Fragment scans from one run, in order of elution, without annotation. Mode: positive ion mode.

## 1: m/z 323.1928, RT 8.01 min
178.0907 | 440; 184.2063 | 1274; 186.2204 | 10000

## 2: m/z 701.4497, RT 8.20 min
86.1002 | 258; 124.9996 | 253; 184.0732 | 10000; 185.0772 | 488; 373.2095 | 6226; 374.2121 | 2029; 375.2165 | 290

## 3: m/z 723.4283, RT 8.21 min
95.0484 | 716; 104.0808 | 554; 184.0760 | 4133; 223.0380 | 520; 223.1348 | 520; 248.9936 | 608; 275.2129 | 547; 279.2247 | 560; 280.2400 | 560; 373.1665 | 527; 373.2101 | 10000; 374.2151 | 1398; 542.4840 | 824; 721.4318 | 668

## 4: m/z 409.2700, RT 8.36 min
91.0569 | 297; 95.0850 | 368; 113.0002 | 10000; 132.1013 | 333; 135.1165 | 491; 139.0168 | 1039; 147.0445 | 322; 151.0790 | 384; 169.0256 | 4385; 203.1825 | 404; 213.1674 | 410; 218.1591 | 353; 242.1311 | 333; 391.1412 | 327

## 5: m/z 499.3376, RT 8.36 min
104.1088 | 1095; 119.0458 | 649; 140.0675 | 1776; 145.1019 | 560; 155.0060 | 592; 155.0991 | 560; 184.0704 | 673; 192.0116 | 568; 209.1515 | 560; 253.1394 | 754; 271.1489 | 657; 290.2052 | 592; 433.2505 | 624; 499.3357 | 10000

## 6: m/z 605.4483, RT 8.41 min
145.0859 | 567; 265.0416 | 1489; 325.2084 | 10000; 326.2155 | 1434; 339.0847 | 203; 339.2905 | 498; 340.2950 | 231; 459.2350 | 208; 603.3266 | 277

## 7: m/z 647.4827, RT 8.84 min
107.0872 | 458; 164.9240 | 611; 191.1282 | 764; 233.0706 | 489; 251.1215 | 587; 333.2350 | 1130; 334.2454 | 654; 337.2345 | 10000; 338.2357 | 2015; 367.2448 | 880; 644.3964 | 623; 645.4578 | 959; 645.4934 | 825; 647.4849 | 1960

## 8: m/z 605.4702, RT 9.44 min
145.1070 | 392; 148.1055 | 399; 151.1468 | 406; 155.0686 | 467; 200.9158 | 392; 200.9566 | 433; 226.1040 | 453; 307.2228 | 5327; 308.2303 | 2048; 321.2401 | 3142; 322.2504 | 509; 541.3064 | 543; 560.4570 | 406; 605.4744 | 10000

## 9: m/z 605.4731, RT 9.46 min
135.0040 | 1059; 135.1184 | 311; 137.0569 | 361; 146.0812 | 343; 200.9526 | 307; 307.2214 | 3538; 308.2241 | 788; 309.2290 | 387; 321.2357 | 2057; 322.2453 | 358; 359.0441 | 307; 447.2162 | 416; 479.2450 | 267; 605.4724 | 10000

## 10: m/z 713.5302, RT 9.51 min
89.0605 | 779; 99.0802 | 698; 133.0837 | 1285; 135.0061 | 1448; 143.1082 | 757; 147.1030 | 1433; 177.1095 | 771; 205.1353 | 1050; 279.1725 | 684; 301.1554 | 837; 393.2980 | 735; 567.3572 | 676; 711.4991 | 757; 713.5254 | 10000

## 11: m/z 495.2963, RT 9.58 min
131.0823 | 551; 134.1033 | 1011; 145.0742 | 578; 165.0539 | 731; 184.0682 | 578; 184.8840 | 749; 242.9883 | 523; 280.8596 | 541; 290.7888 | 523; 324.1370 | 641; 378.2522 | 569; 429.2985 | 731; 447.2289 | 533; 495.2946 | 10000

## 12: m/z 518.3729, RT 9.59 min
102.0774 | 536; 104.1091 | 785; 135.0026 | 1561; 137.0912 | 681; 207.1277 | 529; 256.9429 | 544; 305.1255 | 2369; 306.1386 | 536; 314.9954 | 624; 361.1893 | 10000; 362.1947 | 2114; 417.2512 | 1625; 418.2578 | 673; 473.3191 | 688

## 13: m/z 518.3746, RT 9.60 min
95.0870 | 575; 101.0587 | 497; 135.0041 | 4023; 175.0372 | 646; 250.0714 | 916; 305.1295 | 5352; 315.0038 | 525; 361.1912 | 10000; 362.1931 | 2434; 417.2508 | 2974; 418.2523 | 568; 473.3034 | 497; 473.3279 | 696; 474.3329 | 539

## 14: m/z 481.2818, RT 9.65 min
131.0724 | 595; 132.9848 | 562; 176.0734 | 644; 181.0813 | 652; 189.0586 | 685; 193.0829 | 766; 196.9978 | 766; 251.1262 | 856; 308.1227 | 595; 367.2214 | 652; 447.2134 | 1157; 449.2319 | 562; 479.2466 | 620; 481.2781 | 10000

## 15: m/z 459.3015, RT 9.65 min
126.0235 | 602; 147.1164 | 890; 159.0182 | 585; 184.8835 | 1169; 235.0486 | 10000; 236.0478 | 585; 291.0771 | 1373; 291.1107 | 6201; 292.1202 | 1711; 293.1227 | 661; 347.1744 | 4270; 401.9600 | 492

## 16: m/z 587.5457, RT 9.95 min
90.9780 | 841; 132.0931 | 424; 135.0035 | 1414; 153.0984 | 418; 158.9685 | 591; 172.9545 | 400; 184.8881 | 615; 197.0661 | 418; 244.9739 | 907; 314.9948 | 561; 317.0965 | 632; 453.2309 | 418; 585.4921 | 447; 587.5421 | 10000

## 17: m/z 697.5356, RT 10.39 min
131.1079 | 495; 142.9404 | 488; 145.1189 | 592; 159.1370 | 456; 177.1107 | 566; 193.0824 | 495; 311.1288 | 592; 311.2927 | 547; 323.1503 | 540; 323.2533 | 879; 345.1823 | 527; 375.2301 | 879; 695.5139 | 1250; 697.5320 | 10000

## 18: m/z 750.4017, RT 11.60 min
135.0051 | 1100; 137.0152 | 706; 176.0656 | 912; 226.9485 | 847; 251.1350 | 959; 270.9730 | 912; 290.1111 | 762; 295.1529 | 1006; 377.2112 | 847; 379.2108 | 687; 709.3850 | 10000; 710.3903 | 3442; 711.3808 | 6479; 712.3940 | 1599

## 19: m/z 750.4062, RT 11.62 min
135.0060 | 837; 148.9982 | 1051; 158.9678 | 926; 162.0515 | 846; 226.9522 | 1638; 270.9822 | 1292; 295.1183 | 997; 325.1669 | 730; 342.9934 | 900; 709.2820 | 1282; 709.3771 | 10000; 710.3880 | 4006; 711.3854 | 4514; 712.3826 | 1265

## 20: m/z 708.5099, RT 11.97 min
226.9515 | 909; 237.1096 | 1042; 437.2039 | 862; 439.2023 | 862; 495.2625 | 4734; 496.2755 | 1794; 551.3286 | 10000; 552.3333 | 3716; 553.3340 | 1176; 607.3912 | 8550; 608.3959 | 3823; 609.3947 | 1011; 663.4524 | 5000; 664.4590 | 3677

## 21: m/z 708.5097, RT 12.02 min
439.1966 | 712; 495.2680 | 5142; 496.2673 | 1597; 497.2709 | 542; 551.3273 | 10000; 552.3364 | 3540; 553.3282 | 735; 607.3105 | 367; 607.3917 | 9009; 608.3936 | 3457; 609.4072 | 965; 663.4564 | 6108; 664.4569 | 2676; 665.4632 | 826

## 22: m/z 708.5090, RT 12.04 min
439.1995 | 731; 495.2678 | 6538; 496.2683 | 1788; 497.2758 | 405; 551.3281 | 10000; 552.3365 | 3313; 553.3337 | 1121; 607.3906 | 9985; 608.3364 | 410; 608.3934 | 3584; 609.4029 | 1045; 663.4563 | 5381; 664.4551 | 2808; 665.4565 | 628

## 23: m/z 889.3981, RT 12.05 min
135.0068 | 579; 158.9646 | 3247; 179.1392 | 912; 221.1314 | 646; 226.1092 | 608; 226.9495 | 10000; 280.9984 | 551; 359.1487 | 693; 515.4019 | 589; 619.4805 | 722; 685.4382 | 2925; 686.4462 | 750; 818.6094 | 570; 885.8276 | 779

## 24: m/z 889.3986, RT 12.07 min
158.9641 | 3408; 160.0370 | 564; 161.0240 | 502; 226.9513 | 10000; 229.1385 | 549; 244.9923 | 549; 289.0991 | 525; 331.1148 | 580; 350.1798 | 541; 371.1537 | 509; 479.2070 | 509; 685.4263 | 1340; 685.4681 | 525; 687.4727 | 572

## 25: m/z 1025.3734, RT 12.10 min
101.0961 | 511; 226.9509 | 10000; 342.9908 | 511; 361.2387 | 966; 361.2717 | 848; 362.9133 | 840; 363.1373 | 833; 363.1773 | 1131; 363.2159 | 1484; 363.2942 | 511; 365.1500 | 1414; 365.1924 | 3181; 367.1734 | 2467; 771.0963 | 550

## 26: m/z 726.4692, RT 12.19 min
135.0034 | 394; 453.1989 | 201; 597.4985 | 235; 685.4362 | 10000; 686.4389 | 4495; 687.4409 | 1019

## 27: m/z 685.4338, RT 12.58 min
135.0012 | 884; 151.0760 | 614; 158.9649 | 1393; 165.0894 | 539; 167.0651 | 584; 176.1470 | 592; 301.1026 | 764; 329.1507 | 547; 343.0324 | 599; 345.1269 | 554; 381.1943 | 712; 383.2019 | 637; 479.2163 | 719; 685.4355 | 10000

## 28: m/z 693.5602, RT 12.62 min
123.0403 | 777; 135.0061 | 1097; 162.0932 | 516; 167.0676 | 682; 175.0273 | 625; 179.0673 | 741; 226.9537 | 676; 285.0287 | 559; 293.1748 | 559; 313.0266 | 523; 333.1493 | 690; 353.2657 | 784; 363.2921 | 1213; 693.5645 | 10000

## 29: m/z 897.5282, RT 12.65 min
90.9775 | 994; 158.9636 | 2322; 226.9510 | 6865; 237.1096 | 820; 269.1333 | 897; 270.9773 | 1029; 425.2188 | 827; 693.5646 | 10000; 694.5679 | 5142; 695.5702 | 1037; 763.5701 | 889; 893.7171 | 1624; 894.7217 | 1266; 895.7393 | 1289

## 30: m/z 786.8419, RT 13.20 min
146.9816 | 1158; 174.9526 | 359; 184.0729 | 10000; 185.0799 | 603; 200.9525 | 864; 207.9932 | 626; 226.9492 | 682; 242.9362 | 432; 310.9296 | 1150; 362.9234 | 338; 378.9128 | 776; 446.8958 | 956; 486.2607 | 359; 582.8829 | 332

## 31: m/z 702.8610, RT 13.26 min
158.9648 | 740; 184.0722 | 520; 200.9489 | 456; 226.9109 | 335; 226.9507 | 10000; 227.9537 | 808; 294.9365 | 714; 362.9290 | 1597; 430.9087 | 1119

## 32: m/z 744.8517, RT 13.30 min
90.9766 | 842; 158.9636 | 1214; 184.0707 | 2405; 200.9523 | 10000; 202.9591 | 752; 226.9499 | 3425; 268.9453 | 782; 277.9041 | 573; 336.9256 | 4795; 352.9100 | 618; 403.8279 | 544; 404.9187 | 901; 467.7999 | 558; 472.9041 | 1586

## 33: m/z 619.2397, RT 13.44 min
148.0024 | 10000; 337.2437 | 1738; 359.2266 | 1698; 395.2566 | 3909; 396.2539 | 1805; 475.9914 | 1281; 477.9882 | 1428; 484.2513 | 3962; 485.2444 | 2008; 502.2602 | 5405; 503.2794 | 3477; 520.2626 | 3193; 538.2805 | 2615; 540.0039 | 4595

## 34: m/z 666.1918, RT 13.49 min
191.9081 | 408; 201.1105 | 433; 473.1473 | 408; 500.1486 | 490; 533.1884 | 1248; 534.2029 | 739; 540.0101 | 707; 542.2573 | 682; 543.2559 | 439; 551.2004 | 2306; 552.2009 | 630; 553.2131 | 1573; 622.0285 | 10000; 623.0430 | 1356

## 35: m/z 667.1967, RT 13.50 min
129.1012 | 521; 509.1866 | 492; 515.1839 | 557; 516.1752 | 536; 518.2007 | 550; 533.1969 | 637; 534.1851 | 1382; 540.0027 | 622; 551.1965 | 4263; 552.2061 | 1057; 570.2389 | 528; 572.2053 | 572; 622.0262 | 10000; 623.0300 | 933

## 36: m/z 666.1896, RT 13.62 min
223.0936 | 338; 368.1031 | 348; 515.1830 | 451; 533.1807 | 662; 534.1837 | 735; 540.0053 | 1357; 543.2654 | 519; 549.1845 | 377; 551.1458 | 372; 551.2072 | 1136; 552.1981 | 583; 553.1921 | 441; 622.0276 | 10000; 623.0383 | 1146

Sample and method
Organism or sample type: Mus musculus
Instrument: maXis 4G
Treatment: glycocholic acid gavage
Material: caecum
Extract: methanol-water (7:3)
Data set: Bile acids gavage experiment
Repository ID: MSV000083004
